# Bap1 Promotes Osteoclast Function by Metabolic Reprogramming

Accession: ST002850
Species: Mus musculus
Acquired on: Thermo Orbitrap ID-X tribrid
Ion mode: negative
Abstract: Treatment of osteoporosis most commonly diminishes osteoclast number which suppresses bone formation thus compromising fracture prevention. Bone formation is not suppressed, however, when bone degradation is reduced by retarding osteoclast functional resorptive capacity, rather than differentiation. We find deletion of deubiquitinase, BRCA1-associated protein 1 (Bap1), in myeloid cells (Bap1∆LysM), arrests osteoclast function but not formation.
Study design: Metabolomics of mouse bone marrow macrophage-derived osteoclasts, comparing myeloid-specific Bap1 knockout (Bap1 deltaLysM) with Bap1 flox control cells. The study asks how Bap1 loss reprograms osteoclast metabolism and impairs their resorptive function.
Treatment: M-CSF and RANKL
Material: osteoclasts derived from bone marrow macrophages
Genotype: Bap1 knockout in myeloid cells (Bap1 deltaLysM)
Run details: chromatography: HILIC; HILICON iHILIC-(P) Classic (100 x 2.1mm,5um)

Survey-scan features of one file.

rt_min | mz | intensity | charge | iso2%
1.66 | 107.036 | 3.4e3 | - | -
1.66 | 325.183 | 2.0e3 | - | -
1.66 | 89.005 | 1.9e3 | - | -
1.66 | 214.833 | 1.3e3 | - | -
1.69 | 126.905 | 4.0e4 | - | -
1.69 | 186.046 | 1.3e4 | - | -
1.69 | 196.029 | 8.8e3 | - | -
1.69 | 322.077 | 3.1e3 | - | -
1.72 | 160.061 | 3.6e4 | - | -
1.72 | 119.035 | 3.6e3 | - | -
1.72 | 89.018 | 2.8e3 | - | -
1.75 | 178.018 | 3.5e4 | 1 | -
1.75 | 122.976 | 2.1e4 | - | -
1.75 | 153.998 | 9.1e3 | - | -
1.75 | 206.024 | 8.6e3 | - | -
1.75 | 194.906 | 7.1e3 | - | -
1.75 | 195.044 | 3.8e3 | - | -
1.75 | 92.034 | 3.3e3 | - | -
1.75 | 257.925 | 1.3e3 | - | -
1.78 | 153.005 | 3.6e4 | - | -
1.78 | 181.051 | 1.3e4 | - | -
1.78 | 193.029 | 5.3e3 | - | -
1.78 | 258.921 | 4.9e3 | - | -
1.78 | 198.954 | 4.9e3 | - | -
1.78 | 199.073 | 3.7e3 | - | -
1.78 | 172.061 | 3.7e3 | - | -
1.78 | 89.031 | 3.0e3 | - | -
1.78 | 163.061 | 2.1e3 | - | -
1.78 | 124.972 | 1.3e3 | - | -
1.81 | 181.029 | 1.4e4 | - | -
1.81 | 504.109 | 5.7e3 | 1 | -
1.81 | 143.046 | 3.8e3 | - | -
1.81 | 196.073 | 3.4e3 | - | -
1.81 | 87.020 | 2.1e3 | - | -
1.81 | 137.061 | 1.5e3 | - | -
1.84 | 88.040 | 2.8e4 | - | -
1.84 | 504.115 | 6.7e3 | 1 | -
1.84 | 429.939 | 3.8e3 | - | -
1.84 | 223.040 | 1.8e3 | - | -
1.87 | 229.135 | 2.4e4 | - | -
1.87 | 117.035 | 8.7e3 | - | -
1.87 | 151.989 | 8.4e3 | - | -
1.87 | 273.124 | 6.1e3 | - | -
1.87 | 152.535 | 2.9e3 | - | -
1.87 | 141.056 | 1.9e3 | - | -
1.87 | 107.980 | 1.9e3 | - | -
1.87 | 76.971 | 1.6e3 | - | -
1.87 | 148.924 | 1.5e3 | - | -
1.90 | 83.025 | 3.0e4 | - | -
1.90 | 152.009 | 1.5e4 | - | -
1.90 | 151.997 | 1.3e4 | - | -
1.90 | 173.495 | 1.1e4 | - | -
1.90 | 157.062 | 9.4e3 | - | -
1.90 | 79.957 | 7.5e3 | - | -
1.90 | 309.109 | 5.5e3 | - | -
1.90 | 191.024 | 5.1e3 | - | -
1.90 | 81.953 | 4.4e3 | - | -
1.90 | 151.991 | 3.9e3 | - | -
1.90 | 99.009 | 3.5e3 | - | -
1.90 | 152.059 | 3.5e3 | - | -
1.90 | 137.072 | 3.3e3 | - | -
1.90 | 152.021 | 2.9e3 | - | -
1.90 | 152.565 | 2.6e3 | - | -
1.90 | 151.990 | 2.6e3 | - | -
1.90 | 252.927 | 1.9e3 | - | -
1.90 | 185.076 | 1.8e3 | - | -
1.93 | 152.007 | 3.4e4 | - | -
1.93 | 152.008 | 2.5e4 | - | -
1.93 | 152.999 | 2.2e4 | 1 | 10
1.93 | 363.092 | 3.4e3 | - | -
1.93 | 195.008 | 2.1e3 | - | -
1.93 | 269.068 | 1.7e3 | - | -
1.93 | 155.082 | 1.4e3 | - | -
1.96 | 173.984 | 1.9e4 | - | -
1.96 | 208.062 | 1.1e4 | - | -
1.96 | 135.945 | 1.1e4 | - | -
1.96 | 119.035 | 8.0e3 | - | -
1.96 | 169.062 | 7.5e3 | - | -
1.96 | 137.940 | 4.7e3 | - | -
1.96 | 446.958 | 3.1e3 | - | -
1.96 | 95.050 | 2.7e3 | - | -
1.96 | 151.442 | 2.4e3 | - | -
1.96 | 149.047 | 2.2e3 | - | -
1.96 | 217.083 | 2.1e3 | - | -
1.96 | 434.169 | 1.8e3 | - | -
1.96 | 94.013 | 1.6e3 | - | -
1.96 | 189.958 | 1.5e3 | - | -
1.96 | 342.967 | 1.5e3 | - | -
1.96 | 122.072 | 1.5e3 | - | -
1.96 | 170.082 | 1.3e3 | - | -
1.96 | 139.076 | 1.3e3 | - | -
1.99 | 251.928 | 2.6e4 | - | -
1.99 | 184.073 | 2.2e4 | - | -
1.99 | 308.116 | 1.7e4 | - | -
1.99 | 253.060 | 1.6e4 | - | -
1.99 | 326.995 | 1.4e4 | - | -
1.99 | 79.957 | 1.0e4 | - | -
1.99 | 302.059 | 7.4e3 | - | -
1.99 | 350.110 | 7.2e3 | 1 | -
1.99 | 201.113 | 6.4e3 | - | -
